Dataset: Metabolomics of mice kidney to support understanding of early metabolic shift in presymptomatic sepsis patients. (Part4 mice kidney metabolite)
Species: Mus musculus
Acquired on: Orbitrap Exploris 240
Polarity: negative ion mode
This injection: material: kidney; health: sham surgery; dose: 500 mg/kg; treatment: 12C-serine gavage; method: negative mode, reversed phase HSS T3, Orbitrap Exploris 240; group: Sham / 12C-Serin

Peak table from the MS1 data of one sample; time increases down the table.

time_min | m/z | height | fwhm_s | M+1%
1.31 | 293.049 | 1.6e5 | 2 | -
1.31 | 242.115 | 9.7e4 | 5 | -
1.31 | 174.089 | 8.4e4 | 3 | -
1.31 | 116.035 | 5.8e4 | 3 | -
1.31 | 309.101 | 5.5e4 | 3 | -
1.32 | 275.002 | 3.5e5 | 2 | -
1.32 | 206.973 | 3.1e5 | 3 | -
1.32 | 217.030 | 2.5e5 | 2 | -
1.32 | 244.142 | 2.2e5 | 3 | -
1.32 | 116.929 | 2.1e5 | 10 | -
1.32 | 74.025 | 2.1e5 | 3 | -
1.32 | 187.020 | 2.1e5 | 3 | -
1.32 | 220.083 | 1.7e5 | 4 | -
1.32 | 323.060 | 1.6e5 | 2 | -
1.32 | 116.047 | 1.5e5 | 3 | -
1.32 | 159.869 | 1.4e5 | 5 | -
1.32 | 99.009 | 1.0e5 | 3 | -
1.32 | 115.004 | 1.0e5 | 2 | -
1.33 | 126.905 | 3.4e5 | 5 | -
1.33 | 425.107 | 2.8e5 | 2 | -
1.33 | 474.151 | 2.7e5 | 3 | -
1.33 | 367.102 | 2.1e5 | 3 | -
1.33 | 260.089 | 1.5e5 | 6 | -
1.33 | 228.799 | 1.3e5 | 3 | -
1.33 | 527.139 | 1.1e5 | 5 | -
1.33 | 266.088 | 9.6e4 | 5 | -
1.33 | 129.019 | 8.3e4 | 5 | -
1.34 | 316.739 | 3.0e5 | 3 | -
1.34 | 189.940 | 2.3e5 | 4 | -
1.34 | 175.942 | 2.1e5 | 5 | -
1.34 | 424.971 | 1.9e5 | 3 | -
1.34 | 233.929 | 1.7e5 | 5 | -
1.34 | 325.950 | 1.4e5 | 3 | -
1.34 | 253.010 | 1.3e5 | 4 | -
1.34 | 201.071 | 1.1e5 | 4 | -
1.34 | 175.072 | 1.0e5 | 5 | -
1.34 | 288.120 | 8.7e4 | 3 | -
1.34 | 347.995 | 6.6e4 | 4 | -
1.34 | 205.035 | 6.0e4 | 3 | -
1.34 | 413.033 | 5.2e4 | 7 | -
1.34 | 101.941 | 4.8e4 | 13 | -
1.35 | 185.947 | 3.8e5 | 4 | -
1.35 | 609.993 | 3.6e5 | 3 | -
1.35 | 143.952 | 2.9e5 | 5 | -
1.35 | 393.033 | 2.8e5 | 3 | -
1.35 | 141.936 | 2.6e5 | 4 | -
1.35 | 282.999 | 2.6e5 | 3 | -
1.35 | 579.063 | 2.0e5 | 3 | -
1.35 | 267.945 | 1.9e5 | 3 | -
1.35 | 283.939 | 1.8e5 | 5 | -
1.35 | 216.099 | 1.6e5 | 3 | -
1.35 | 361.011 | 1.2e5 | 3 | -
1.35 | 284.919 | 1.2e5 | 4 | -
1.35 | 708.977 | 1.1e5 | 3 | -
1.35 | 767.070 | 9.4e4 | 3 | -
1.35 | 560.141 | 7.1e4 | 3 | -
1.35 | 203.074 | 6.7e4 | 4 | -
1.35 | 303.922 | 6.7e4 | 5 | -
1.35 | 144.952 | 5.9e4 | 3 | -
1.35 | 246.949 | 5.5e4 | 3 | -
1.35 | 104.929 | 5.0e4 | 9 | -
1.36 | 446.155 | 4.1e5 | 3 | -
1.36 | 503.176 | 4.0e5 | 3 | -
1.36 | 335.075 | 2.7e5 | 5 | -
1.36 | 423.963 | 2.2e5 | 4 | -
1.36 | 186.934 | 1.8e5 | 5 | -
1.36 | 282.921 | 1.6e5 | 4 | -
1.36 | 142.944 | 1.3e5 | 4 | -
1.36 | 460.947 | 1.2e5 | 4 | -
1.36 | 581.040 | 1.1e5 | 4 | -
1.36 | 368.059 | 1.1e5 | 4 | -
1.36 | 379.065 | 1.0e5 | 3 | -
1.36 | 203.087 | 9.2e4 | 3 | -
1.37 | 191.020 | 3.7e5 | 5 | -
1.37 | 311.884 | 3.3e5 | 3 | -
1.37 | 157.037 | 2.4e5 | 3 | -
1.37 | 422.107 | 2.4e5 | 5 | -
1.37 | 377.049 | 2.1e5 | 3 | -
1.37 | 118.993 | 1.5e5 | 23 | -
1.37 | 347.861 | 1.3e5 | 5 | -
1.37 | 102.934 | 8.2e4 | 29 | -
1.37 | 254.986 | 8.1e4 | 5 | -
1.37 | 343.065 | 7.6e4 | 2 | -
1.37 | 138.860 | 6.6e4 | 7 | -
1.38 | 136.863 | 3.1e5 | 9 | -
1.38 | 274.919 | 3.1e5 | 3 | -
1.38 | 300.040 | 2.7e5 | 3 | 13
1.38 | 310.895 | 1.8e5 | 2 | -
1.38 | 283.078 | 1.2e5 | 5 | -
1.38 | 257.063 | 1.2e5 | 2 | -
1.38 | 312.892 | 1.1e5 | 2 | -
1.38 | 271.105 | 1.1e5 | 2 | -
1.38 | 202.084 | 6.2e4 | 6 | -
1.38 | 349.857 | 4.8e4 | 3 | -
1.39 | 152.120 | 3.3e5 | 3 | -
1.39 | 105.019 | 2.3e5 | 2 | -
1.39 | 273.121 | 1.2e5 | 3 | -
1.39 | 346.127 | 7.2e4 | 2 | -
1.41 | 145.062 | 1.9e5 | 3 | -
1.41 | 246.110 | 1.3e5 | 3 | -
1.41 | 215.033 | 8.1e4 | 4 | -
1.41 | 246.955 | 4.8e4 | 3 | -
1.42 | 261.073 | 3.5e5 | 3 | 8
1.42 | 263.002 | 3.2e5 | 3 | -
1.42 | 184.986 | 2.4e5 | 3 | -
1.42 | 166.975 | 7.9e4 | 3 | -
1.42 | 186.983 | 7.6e4 | 3 | -
1.42 | 317.111 | 7.3e4 | 3 | -
1.42 | 313.953 | 5.7e4 | 3 | -
1.42 | 244.992 | 5.3e4 | 3 | -
1.43 | 164.836 | 3.2e5 | 4 | -
1.43 | 183.848 | 1.2e5 | 4 | -
1.43 | 339.838 | 1.1e5 | 5 | 18
1.43 | 126.881 | 8.8e4 | 4 | -
1.43 | 185.845 | 7.2e4 | 4 | -
1.43 | 259.023 | 6.6e4 | 4 | -
1.43 | 158.847 | 5.6e4 | 4 | -
1.43 | 313.881 | 5.1e4 | 3 | -
1.44 | 195.811 | 3.8e5 | 3 | -
1.44 | 237.934 | 3.7e5 | 4 | -
1.44 | 207.837 | 2.4e5 | 3 | -
1.44 | 233.078 | 2.2e5 | 3 | -
1.44 | 199.805 | 2.1e5 | 3 | -
1.44 | 255.822 | 1.8e5 | 3 | -
1.44 | 257.819 | 1.7e5 | 3 | -
1.44 | 219.846 | 1.7e5 | 3 | -
1.44 | 75.009 | 1.1e5 | 6 | -
1.44 | 221.843 | 1.1e5 | 3 | -
1.44 | 170.833 | 1.1e5 | 3 | -
1.44 | 277.904 | 1.1e5 | 3 | -
1.44 | 187.861 | 8.8e4 | 3 | -
1.44 | 170.871 | 8.1e4 | 5 | -
1.44 | 209.834 | 7.7e4 | 3 | -
1.44 | 271.915 | 7.5e4 | 3 | -
1.44 | 259.816 | 7.2e4 | 4 | -
1.44 | 213.017 | 7.0e4 | 3 | -
1.44 | 168.836 | 7.0e4 | 4 | -
1.44 | 172.830 | 6.4e4 | 4 | -
1.44 | 189.858 | 6.0e4 | 3 | -
1.44 | 128.878 | 5.4e4 | 4 | -
1.44 | 349.908 | 5.3e4 | 3 | -
1.44 | 172.868 | 5.1e4 | 5 | -
1.45 | 125.873 | 3.9e5 | 3 | -
1.45 | 215.869 | 3.4e5 | 3 | -
1.45 | 217.866 | 2.6e5 | 3 | -
1.45 | 127.870 | 2.4e5 | 3 | -
1.45 | 205.840 | 2.4e5 | 3 | -
1.45 | 227.895 | 1.2e5 | 3 | -
1.45 | 287.052 | 1.1e5 | 3 | -
1.45 | 163.847 | 1.1e5 | 3 | -
1.45 | 161.850 | 9.3e4 | 3 | -
1.45 | 111.020 | 6.1e4 | 4 | -
1.45 | 147.030 | 4.9e4 | 5 | -
1.46 | 302.147 | 1.7e5 | 3 | -
1.46 | 344.947 | 1.4e5 | 6 | -
1.46 | 346.944 | 8.1e4 | 5 | -
1.46 | 185.057 | 6.5e4 | 5 | -
1.46 | 380.924 | 5.3e4 | 6 | -
1.47 | 220.083 | 3.7e5 | 4 | -
1.47 | 283.078 | 2.8e5 | 4 | 8
1.47 | 219.099 | 2.4e5 | 3 | -
1.47 | 119.035 | 2.1e5 | 4 | -
1.47 | 266.088 | 2.0e5 | 4 | -
1.47 | 417.917 | 1.8e5 | 3 | -
1.47 | 406.112 | 1.7e5 | 3 | -
1.47 | 160.062 | 1.5e5 | 3 | -
1.47 | 203.067 | 1.2e5 | 3 | -
1.47 | 308.971 | 1.2e5 | 4 | -
1.47 | 352.997 | 8.7e4 | 2 | -
1.47 | 384.072 | 7.8e4 | 3 | -
1.47 | 267.994 | 6.5e4 | 4 | -
1.47 | 319.000 | 4.8e4 | 4 | -
1.47 | 337.125 | 4.7e4 | 5 | -
1.49 | 259.986 | 2.2e5 | 4 | 6
1.49 | 103.004 | 1.3e5 | 3 | -
1.49 | 249.957 | 8.5e4 | 4 | -
1.49 | 241.926 | 6.8e4 | 4 | -
1.49 | 317.020 | 5.9e4 | 3 | -
1.49 | 260.089 | 4.8e4 | 3 | -
1.50 | 237.062 | 1.5e5 | 3 | -
1.51 | 277.904 | 3.2e5 | 3 | -
1.51 | 309.887 | 2.3e5 | 4 | -
1.51 | 311.884 | 2.2e5 | 4 | -
1.51 | 187.019 | 1.9e5 | 3 | -
1.51 | 271.915 | 1.9e5 | 4 | -
1.51 | 183.879 | 1.8e5 | 4 | -
1.51 | 131.035 | 1.7e5 | 3 | -
1.51 | 185.876 | 1.2e5 | 4 | -
1.51 | 263.038 | 1.1e5 | 6 | -
1.51 | 219.009 | 9.2e4 | 3 | -
1.51 | 231.968 | 8.7e4 | 4 | -
1.51 | 289.973 | 8.4e4 | 3 | -
1.51 | 387.986 | 7.9e4 | 4 | -
1.51 | 235.938 | 7.3e4 | 5 | -
1.51 | 351.926 | 5.3e4 | 3 | -
1.51 | 382.921 | 5.1e4 | 3 | -
1.52 | 178.880 | 3.2e5 | 3 | -
1.52 | 298.914 | 1.8e5 | 3 | -
1.52 | 159.869 | 1.7e5 | 3 | -
1.52 | 260.940 | 1.4e5 | 3 | -
